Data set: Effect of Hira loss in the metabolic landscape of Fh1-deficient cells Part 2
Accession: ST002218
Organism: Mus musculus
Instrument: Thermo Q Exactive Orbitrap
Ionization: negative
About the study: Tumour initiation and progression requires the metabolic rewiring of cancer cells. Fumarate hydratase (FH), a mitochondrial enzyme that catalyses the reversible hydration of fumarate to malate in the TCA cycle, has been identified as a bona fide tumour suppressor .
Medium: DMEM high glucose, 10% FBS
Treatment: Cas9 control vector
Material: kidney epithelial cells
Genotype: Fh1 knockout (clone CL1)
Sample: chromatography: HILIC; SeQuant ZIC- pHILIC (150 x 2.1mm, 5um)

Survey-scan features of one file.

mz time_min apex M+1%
224.916 17.57 4.4e5 -
78.919 17.57 1.6e5 -
146.966 17.57 1.3e5 -
300.885 17.57 1.1e5 -
246.930 17.57 9.8e4 -
222.915 17.57 9.2e4 -
312.012 17.57 8.8e4 -
200.958 17.57 8.6e4 -
264.909 17.60 3.1e5 -
370.873 17.60 2.8e5 -
330.881 17.60 2.5e5 -
103.015 17.60 1.1e5 -
219.167 17.60 9.3e4 -
304.901 17.60 8.9e4 -
372.894 17.60 8.7e4 -
129.056 17.62 3.9e5 -
436.845 17.62 2.9e5 -
75.009 17.62 2.8e5 -
376.866 17.62 2.0e5 -
120.972 17.62 1.2e5 -
564.792 17.62 1.1e5 -
323.883 17.62 8.5e4 -
140.978 17.64 4.2e5 -
109.041 17.64 1.4e5 -
449.844 17.64 1.1e5 -
129.092 17.66 1.2e6 -
87.009 17.66 4.3e5 -
84.009 17.68 6.8e5 -
121.051 17.68 8.4e4 -
234.158 17.70 2.1e5 -
122.963 17.70 1.7e5 -
162.936 17.72 2.1e5 -
162.953 17.74 5.2e5 -
180.961 17.74 3.0e5 -
118.952 17.74 2.4e5 -
352.863 17.76 5.7e5 -
392.856 17.76 3.7e5 -
330.881 17.76 2.7e5 -
220.919 17.76 1.2e5 -
340.909 17.76 1.0e5 -
266.929 17.76 9.8e4 -
250.940 17.78 1.0e6 -
188.948 17.78 5.9e5 -
122.972 17.78 3.4e5 -
436.845 17.78 3.1e5 -
248.895 17.78 1.4e5 -
150.962 17.80 1.2e6 -
537.833 17.80 1.0e6 -
716.789 17.80 8.7e5 -
162.939 17.80 5.6e5 -
354.926 17.80 4.2e5 -
140.934 17.80 2.9e5 -
228.971 17.80 2.7e5 -
188.912 17.80 2.6e5 -
162.943 17.80 1.5e5 -
166.935 17.80 1.5e5 -
115.004 17.80 8.6e4 -
838.057 17.82 8.5e5 -
485.854 17.82 8.1e5 -
180.926 17.82 6.6e5 -
303.910 17.82 5.1e5 -
610.825 17.82 4.9e5 -
228.947 17.82 4.4e5 -
85.030 17.82 4.3e5 -
187.955 17.82 3.1e5 -
115.001 17.82 2.9e5 -
188.951 17.82 2.3e5 -
163.017 17.82 1.7e5 -
719.264 17.84 1.1e6 -
780.762 17.84 1.0e6 -
84.991 17.84 8.8e5 -
269.928 17.84 8.0e5 -
162.966 17.84 7.9e5 -
270.929 17.84 7.1e5 -
683.440 17.84 6.7e5 -
363.887 17.84 6.6e5 -
246.898 17.84 6.5e5 -
142.996 17.84 6.5e5 -
574.821 17.84 6.3e5 -
454.353 17.84 6.1e5 28
145.979 17.84 6.1e5 -
85.986 17.84 5.7e5 -
898.206 17.84 4.5e5 -
473.860 17.84 4.4e5 -
162.970 17.84 4.3e5 -
293.920 17.84 3.9e5 -
602.308 17.84 3.8e5 -
228.836 17.84 3.3e5 -
480.853 17.84 3.1e5 -
162.903 17.84 1.9e5 -
91.641 17.84 1.9e5 -
311.931 17.84 1.8e5 -
400.948 17.84 1.7e5 -
129.976 17.84 1.4e5 -
74.962 17.84 1.4e5 -
754.083 17.87 1.2e6 -
864.718 17.87 1.1e6 -
825.228 17.87 1.0e6 -
555.826 17.87 9.0e5 -
769.772 17.87 8.8e5 -
